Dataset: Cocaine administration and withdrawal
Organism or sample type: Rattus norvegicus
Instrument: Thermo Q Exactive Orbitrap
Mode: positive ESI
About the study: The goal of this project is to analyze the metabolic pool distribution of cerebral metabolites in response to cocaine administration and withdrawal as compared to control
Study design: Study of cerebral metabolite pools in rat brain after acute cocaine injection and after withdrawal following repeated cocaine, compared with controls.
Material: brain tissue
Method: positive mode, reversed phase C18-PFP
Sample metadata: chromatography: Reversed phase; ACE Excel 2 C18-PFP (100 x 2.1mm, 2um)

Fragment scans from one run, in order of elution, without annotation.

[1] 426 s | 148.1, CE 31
    88.2 (593)
    101.1 (1260)
    102.1 (4272)
    119.0 (211)
    121.2 (301)
    129.1 (5508)
    130.1 (10000)
    131.2 (337)

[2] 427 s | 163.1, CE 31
    89.1 (2920)
    101.1 (598)
    107.1 (10000)
    117.1 (3286)
    119.0 (1003)
    127.0 (599)
    131.1 (939)
    132.0 (1324)
    134.1 (845)
    135.1 (1011)
    144.0 (1506)
    145.1 (3835)
    146.1 (5117)
    147.2 (580)

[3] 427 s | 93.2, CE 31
    57.2 (1215)
    75.1 (10000)

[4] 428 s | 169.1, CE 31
    107.1 (605)
    109.2 (795)
    122.1 (204)
    123.1 (1494)
    125.2 (273)
    126.2 (276)
    140.1 (737)
    141.1 (7549)
    150.2 (1758)
    151.1 (10000)
    152.1 (759)

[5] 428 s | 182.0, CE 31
    133.2 (5576)
    134.1 (10000)
    135.1 (4092)
    136.1 (627)
    140.1 (215)
    153.1 (416)
    154.2 (1096)
    161.1 (231)
    162.0 (358)
    163.2 (1298)
    164.0 (4463)
    165.1 (222)

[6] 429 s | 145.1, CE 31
    85.1 (5415)
    86.2 (365)
    99.1 (2460)
    102.0 (280)
    103.1 (274)
    127.0 (10000)

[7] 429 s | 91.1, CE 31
    73.1 (10000)

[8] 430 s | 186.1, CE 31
    77.1 (647)
    95.1 (845)
    104.1 (1059)
    110.1 (3342)
    120.1 (1366)
    123.2 (757)
    139.2 (945)
    140.2 (729)
    142.9 (2166)
    157.1 (1454)
    167.0 (4343)
    168.2 (2988)
    169.2 (4050)
    170.1 (10000)

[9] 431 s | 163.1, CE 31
    89.1 (3025)
    101.0 (756)
    105.2 (790)
    107.0 (10000)
    117.1 (3528)
    119.1 (1218)
    132.0 (1149)
    134.1 (759)
    135.1 (1306)
    136.1 (726)
    144.1 (1469)
    145.1 (4221)
    146.0 (6318)
    147.1 (967)

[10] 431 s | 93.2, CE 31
    57.2 (1094)
    75.0 (10000)

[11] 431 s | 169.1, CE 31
    107.1 (588)
    109.2 (862)
    122.1 (246)
    123.1 (1584)
    124.2 (256)
    125.1 (268)
    126.1 (255)
    127.1 (208)
    140.0 (721)
    141.1 (5674)
    150.3 (2169)
    151.1 (10000)
    152.2 (520)

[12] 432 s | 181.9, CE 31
    133.1 (4805)
    134.2 (10000)
    135.1 (4792)
    136.2 (658)
    140.2 (265)
    153.1 (453)
    154.2 (1019)
    162.0 (487)
    163.2 (1521)
    164.0 (4958)
    165.0 (345)
